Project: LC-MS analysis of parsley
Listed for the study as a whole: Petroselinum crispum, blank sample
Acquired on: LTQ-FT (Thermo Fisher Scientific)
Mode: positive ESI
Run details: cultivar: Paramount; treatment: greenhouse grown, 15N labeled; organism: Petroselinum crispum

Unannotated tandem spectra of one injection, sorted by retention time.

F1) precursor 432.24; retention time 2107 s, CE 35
[253.17,100]
[133.02,3]
[147.15,2]
[414.37,1]
[350.91,1]

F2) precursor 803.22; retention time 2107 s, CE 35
[479.04,100]
[640.94,73]
[317.14,39]
[383.20,3]
[557.07,3]
[460.85,3]
[622.91,3]
[729.22,2]
[741.26,2]
[783.32,2]
[605.59,2]
[727.16,1]
[705.25,1]
[784.39,1]
[718.30,1]
[641.60,1]
[718.95,1]

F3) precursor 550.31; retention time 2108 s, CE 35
[371.20,100]
[372.33,6]
[375.29,2]
[532.83,2]
[177.05,1]

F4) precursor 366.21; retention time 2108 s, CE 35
[314.10,100]
[349.25,70]
[331.42,42]
[313.33,30]
[332.25,25]
[134.09,18]
[133.14,12]
[295.77,10]
[152.13,9]
[170.04,7]
[323.19,6]
[205.12,6]
[123.13,6]
[128.06,6]
[150.92,5]
[124.02,4]
[339.15,4]
[292.96,4]
[190.96,4]
[335.24,4]
[283.22,4]
[169.17,4]
[105.12,4]
[294.49,3]
[127.05,3]
[309.37,3]
[202.79,3]
[277.13,3]

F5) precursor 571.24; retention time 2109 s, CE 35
[409.34,100]
[553.07,28]
[553.74,14]
[499.29,9]
[534.16,8]
[508.18,6]
[270.14,5]
[408.25,5]
[396.28,4]
[384.88,4]
[471.16,4]
[455.46,4]
[392.17,4]
[520.52,4]
[535.44,3]
[509.68,3]
[270.95,3]
[493.50,3]
[207.14,3]
[543.76,2]
[389.32,2]
[399.09,2]
[441.11,2]
[243.07,2]
[481.39,2]
[423.12,2]
[193.15,2]
[524.23,2]

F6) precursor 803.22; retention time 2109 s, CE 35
[479.14,100]
[641.09,71]
[317.16,37]
[640.45,8]
[461.29,6]
[302.09,5]
[383.11,4]
[792.69,3]
[459.35,3]
[359.13,3]
[505.29,2]
[521.05,2]
[284.16,2]
[785.43,2]
[473.50,2]
[545.34,2]
[716.46,2]
[460.10,2]
[605.31,2]
[603.60,2]
[654.47,1]
[549.45,1]
[357.21,1]
[784.64,1]
[667.37,1]
[503.38,1]
[695.31,1]
[425.31,1]

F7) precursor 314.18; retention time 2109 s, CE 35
[297.09,100]

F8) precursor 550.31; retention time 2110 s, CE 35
[371.20,100]
[532.90,2]
[372.21,2]
[177.07,1]

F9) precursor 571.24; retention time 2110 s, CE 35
[409.29,100]
[553.31,14]
[391.25,9]
[423.30,6]
[535.22,5]
[397.24,4]
[449.20,3]
[387.15,3]
[367.91,3]
[284.20,3]
[369.81,2]
[481.34,2]
[373.30,2]
[394.23,2]
[377.81,2]
[410.65,2]
[350.35,2]
[389.03,2]
[183.15,2]
[323.26,2]
[527.53,2]
[438.29,2]
[425.04,2]
[509.39,2]
[263.41,1]
[413.15,1]
[450.93,1]
[207.13,1]

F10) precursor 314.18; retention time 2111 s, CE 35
[297.03,100]

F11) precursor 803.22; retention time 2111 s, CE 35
[479.12,100]
[640.96,81]
[317.13,56]
[461.21,9]
[605.22,5]
[328.98,3]
[626.76,2]
[473.01,2]
[359.16,2]
[435.70,2]
[670.94,2]
[459.36,2]
[443.43,2]
[591.26,2]
[636.10,2]
[383.48,2]
[641.67,1]
[784.27,1]
[655.45,1]
[527.17,1]
[460.17,1]
[539.24,1]

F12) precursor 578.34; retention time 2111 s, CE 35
[371.24,100]
[176.98,3]
[283.14,2]
[327.24,2]
[265.05,2]
[221.08,2]
[353.10,1]

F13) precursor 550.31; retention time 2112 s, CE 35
[371.18,100]
[532.73,3]
[372.33,3]
[177.05,1]

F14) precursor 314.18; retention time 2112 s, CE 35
[297.11,100]

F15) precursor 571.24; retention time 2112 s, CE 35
[409.25,100]
[394.13,9]
[206.93,7]
[493.26,6]
[526.50,6]
[553.08,6]
[423.00,4]
[253.09,4]
[410.31,4]
[509.27,3]
[549.82,3]
[274.98,3]
[389.00,3]
[356.22,3]
[535.09,3]
[386.47,3]
[301.99,3]
[389.83,3]
[372.65,3]
[419.07,2]
[249.00,2]
[379.72,2]
[277.89,2]
[473.06,2]
[496.05,2]
[240.84,2]
[498.49,2]
[413.27,2]

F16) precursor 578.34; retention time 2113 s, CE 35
[371.26,100]
[177.06,3]
[283.22,2]
[327.30,2]
[221.07,2]
[353.11,1]
[264.98,1]

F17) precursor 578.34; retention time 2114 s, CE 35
[371.17,100]
[283.19,3]
[177.06,3]
[327.20,2]
[265.06,2]
[221.01,1]
[353.09,1]

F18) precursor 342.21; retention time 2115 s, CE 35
[297.14,100]
[279.14,3]
[324.27,1]

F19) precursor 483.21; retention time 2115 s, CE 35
[465.16,100]
[335.26,21]
[375.25,11]
[447.21,10]
[303.21,7]
[423.10,6]
[417.21,5]
[401.44,5]
[435.19,4]
[411.18,3]
[319.15,3]
[317.18,3]
[437.37,3]
[381.22,3]
[147.23,3]
[399.18,3]
[280.99,2]
[347.15,2]
[439.33,2]
[169.23,2]
[429.35,2]
[361.20,2]
[475.04,2]
[387.41,2]
[455.14,2]
[276.98,2]
[321.10,2]
[388.97,2]

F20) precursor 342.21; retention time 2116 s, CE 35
[297.10,100]
[279.05,3]

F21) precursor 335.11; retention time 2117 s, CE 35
[317.17,100]
[277.05,88]
[286.15,68]
[287.20,49]
[316.34,22]
[172.09,21]
[289.03,19]
[173.07,11]
[293.26,10]
[275.04,10]
[245.09,9]
[269.10,9]
[326.27,8]
[291.22,8]
[307.20,7]
[271.24,7]
[272.08,7]
[149.06,6]
[233.07,6]
[254.16,6]
[261.02,5]
[227.09,5]
[299.17,5]
[205.23,4]
[242.36,4]
[235.13,4]
[274.24,4]
[281.26,4]

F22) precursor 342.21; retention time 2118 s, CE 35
[297.05,100]
[279.20,3]

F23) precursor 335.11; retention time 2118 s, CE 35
[317.12,100]
[277.18,90]
[286.10,50]
[287.21,44]
[171.23,21]
[299.22,16]
[173.17,14]
[289.07,11]
[335.01,10]
[326.04,10]
[291.33,10]
[275.17,9]
[245.03,8]
[229.03,8]
[171.95,7]
[304.24,7]
[270.90,7]
[261.04,6]
[297.16,6]
[247.03,6]
[191.24,6]
[137.02,6]
[183.11,5]
[303.16,5]
[293.97,5]
[300.89,4]
[215.18,4]
[316.09,4]

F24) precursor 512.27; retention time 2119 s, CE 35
[350.25,100]
[349.27,54]
[494.31,28]
[351.23,22]
[313.53,9]
[495.45,8]
[381.27,7]
[365.25,7]
[367.34,6]
[275.14,6]
[341.50,6]
[447.45,6]
[377.29,5]
[484.91,5]
[309.41,5]
[441.08,4]
[391.42,4]
[496.32,3]
[179.99,3]
[266.18,3]
[213.78,3]
[355.33,3]
[363.26,3]
[257.24,3]
[467.19,3]
[468.15,3]
[333.12,3]
[330.18,3]

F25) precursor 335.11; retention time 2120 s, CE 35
[277.06,100]
[317.26,98]
[286.12,81]
[287.23,39]
[316.23,17]
[299.11,12]
[172.15,11]
[181.22,10]
[297.28,10]
[325.32,9]
[242.13,9]
[289.12,8]
[171.25,8]
[325.99,7]
[233.18,7]
[273.17,7]
[302.14,7]
[307.38,6]
[258.96,6]
[288.09,5]
[252.98,5]
[173.19,5]
[229.20,5]
[136.96,4]
[254.10,4]
[184.79,4]
[290.35,4]
[205.10,4]

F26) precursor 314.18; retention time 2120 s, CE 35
[298.15,100]
[297.07,23]
[300.12,2]
[273.33,1]
[269.17,1]
[271.10,1]

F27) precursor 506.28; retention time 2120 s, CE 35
[327.18,100]
[253.09,4]
[488.73,1]

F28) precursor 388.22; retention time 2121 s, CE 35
[371.08,100]
[209.21,2]
[335.21,1]
[208.58,1]

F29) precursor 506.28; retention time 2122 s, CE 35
[327.11,100]
[253.09,6]
[488.26,2]
[147.09,1]

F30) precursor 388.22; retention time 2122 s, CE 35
[371.08,100]
[209.07,2]
[341.37,2]

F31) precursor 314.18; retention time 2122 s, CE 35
[298.21,100]
[297.26,26]
[296.47,4]
[300.07,3]
[271.05,2]
[269.17,2]
[152.92,2]
[286.66,1]
[273.22,1]
[187.06,1]

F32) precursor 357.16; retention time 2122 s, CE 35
[269.04,100]
[251.21,25]
[339.08,10]
[219.17,2]
[270.08,2]
[295.20,2]

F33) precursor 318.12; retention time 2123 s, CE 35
[261.13,100]
[138.91,32]
[300.92,15]
[300.29,10]
[156.16,8]
[299.46,5]
[179.97,2]
[155.32,2]
[309.25,2]
[308.54,1]
[295.37,1]
[195.84,1]
[274.22,1]

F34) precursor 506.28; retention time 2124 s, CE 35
[327.10,100]
[253.17,5]
[488.46,1]

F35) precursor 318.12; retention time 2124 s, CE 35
[261.21,100]
[138.96,36]
[300.84,25]
[156.15,10]
[300.06,9]
[274.13,2]
[299.20,2]
[282.66,2]
[179.97,2]
[294.15,2]
[217.31,2]
[309.19,1]
[226.59,1]
[155.11,1]

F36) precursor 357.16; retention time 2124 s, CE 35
[269.05,100]
[251.18,23]
[339.24,5]
[219.09,2]
[295.19,2]
[338.58,2]
[270.13,1]

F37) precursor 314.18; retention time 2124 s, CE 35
[298.17,100]
[297.32,26]
[296.53,8]
[273.18,3]
[300.14,3]
[269.20,2]
[271.19,2]
[153.06,1]
[279.12,1]
[286.63,1]
[231.14,1]

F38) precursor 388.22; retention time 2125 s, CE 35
[371.15,100]
[370.49,11]
[378.90,1]
[209.16,1]

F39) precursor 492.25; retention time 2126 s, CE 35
[456.84,100]
[439.02,66]
[277.13,42]
[295.07,40]
[438.27,19]
[474.27,16]
[455.60,8]
[430.08,5]
[403.46,4]
[465.29,4]
[482.68,3]
[189.02,3]
[354.38,2]
[431.28,2]
[330.16,2]
[476.54,2]
[433.24,2]
[384.26,2]
[320.53,2]
[253.08,2]
[448.28,2]
[447.13,2]
[411.02,1]
[419.38,1]
[291.58,1]
[283.04,1]
[206.88,1]
[464.26,1]

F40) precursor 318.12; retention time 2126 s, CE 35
[261.20,100]
[139.00,58]
[300.71,40]
[156.07,14]
[299.99,11]
[299.09,5]
[180.01,4]
[256.99,2]
[272.28,1]
[196.24,1]
[121.01,1]

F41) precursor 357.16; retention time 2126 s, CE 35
[269.10,100]
[251.12,25]
[339.16,9]
[295.15,2]
[219.06,2]
[270.09,1]

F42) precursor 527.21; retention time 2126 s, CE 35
[365.22,100]
[509.29,60]
[351.06,14]
[491.40,12]
[347.00,12]
[473.29,11]
[467.15,8]
[329.46,7]
[295.20,7]
[397.30,5]
[424.08,5]
[480.98,5]
[455.18,5]
[451.01,4]
[247.30,4]
[437.19,4]
[299.06,3]
[261.35,3]
[314.15,3]
[412.37,3]
[443.08,3]
[389.34,3]
[426.60,3]
[348.10,3]
[283.17,3]
[482.82,3]
[251.07,3]
[279.40,3]

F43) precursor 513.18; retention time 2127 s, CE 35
[495.13,100]
[350.25,35]
[349.19,18]
[351.26,12]
[477.28,4]
[332.97,4]
[311.12,1]
[365.23,1]
[476.40,1]
[347.14,1]

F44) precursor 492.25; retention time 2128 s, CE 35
[438.95,100]
[457.03,93]
[295.15,66]
[456.38,48]
[277.01,39]
[438.10,16]
[474.30,5]
[316.23,3]
[469.03,3]
[475.03,2]
[403.30,2]
[429.93,2]
[461.41,2]
[472.15,2]
[473.41,2]
[475.63,2]
[331.12,2]
[416.83,1]
[296.48,1]
[454.85,1]
[291.14,1]
[241.58,1]
[445.96,1]
[391.32,1]

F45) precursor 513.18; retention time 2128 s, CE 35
[495.24,100]
[350.26,31]
[349.29,13]
[351.29,8]
[477.14,4]
[333.03,2]
[467.25,2]
[496.18,2]
[347.23,1]
[447.10,1]

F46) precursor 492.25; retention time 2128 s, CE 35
[458.09,100]
[457.25,100]
[439.96,85]
[475.14,69]
[296.16,58]
[439.24,35]
[277.91,30]
[331.13,23]
[295.10,23]
[276.90,16]
[377.11,14]
[447.52,14]
[211.10,12]
[363.23,10]
[444.35,9]
[311.25,8]
[191.14,8]
[455.76,7]
[345.16,7]
[474.03,7]
[475.96,7]
[484.75,7]
[242.98,7]
[442.20,6]
[454.44,6]
[361.24,6]
[449.35,6]
[437.23,6]

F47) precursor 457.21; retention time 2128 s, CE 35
[439.27,100]
[289.19,83]
[413.28,61]
[277.13,37]
[335.21,35]
[295.13,35]
[431.47,18]
[442.55,17]
[325.14,17]
[307.09,17]
[185.04,17]
[327.15,16]
[319.19,16]
[350.91,15]
[373.00,14]
[407.43,13]
[377.30,13]
[293.10,13]
[369.28,12]
[164.87,12]
[352.88,10]
[203.21,10]
[421.30,10]
[355.21,9]
[275.25,9]
[251.09,8]
[317.32,7]
[293.96,7]

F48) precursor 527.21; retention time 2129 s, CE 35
[365.13,100]
[509.27,46]
[397.20,19]
[350.95,14]
[383.19,10]
[437.45,9]
[346.58,8]
[467.28,8]
[407.13,8]
[446.24,6]
[508.43,6]
[271.28,6]
[313.45,6]
[361.04,6]
[509.93,6]
[347.23,4]
[285.06,4]
[247.49,4]
[161.02,4]
[386.34,4]
[494.78,4]
[481.58,4]
[321.35,4]
[429.48,4]
[233.45,4]
[490.28,3]
[445.17,3]
[410.76,3]

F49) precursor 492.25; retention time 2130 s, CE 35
[456.91,100]
[438.93,82]
[295.16,59]
[277.05,48]
[456.30,25]
[438.28,16]
[455.56,7]
[189.08,4]
[474.06,3]
[437.29,2]
[474.98,2]
[457.53,1]
[464.74,1]

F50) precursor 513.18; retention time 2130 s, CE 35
[495.21,100]
[350.22,19]
[349.30,11]
[351.11,9]
[477.19,6]
[503.26,2]
[332.29,2]
[469.26,1]
[359.53,1]

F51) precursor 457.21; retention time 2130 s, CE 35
[439.33,100]
[438.54,62]
[335.09,44]
[295.25,43]
[173.04,31]
[325.05,25]
[289.05,25]
[432.10,19]
[277.16,19]
[245.23,18]
[391.25,16]
[346.46,12]
[411.06,12]
[413.42,11]
[275.28,11]
[254.70,9]
[159.14,8]
[308.41,8]
[329.11,8]
[369.23,7]
[179.18,7]
[237.17,7]
[243.27,7]
[357.23,7]
[339.99,6]
[161.01,5]
[445.46,5]
[327.06,5]
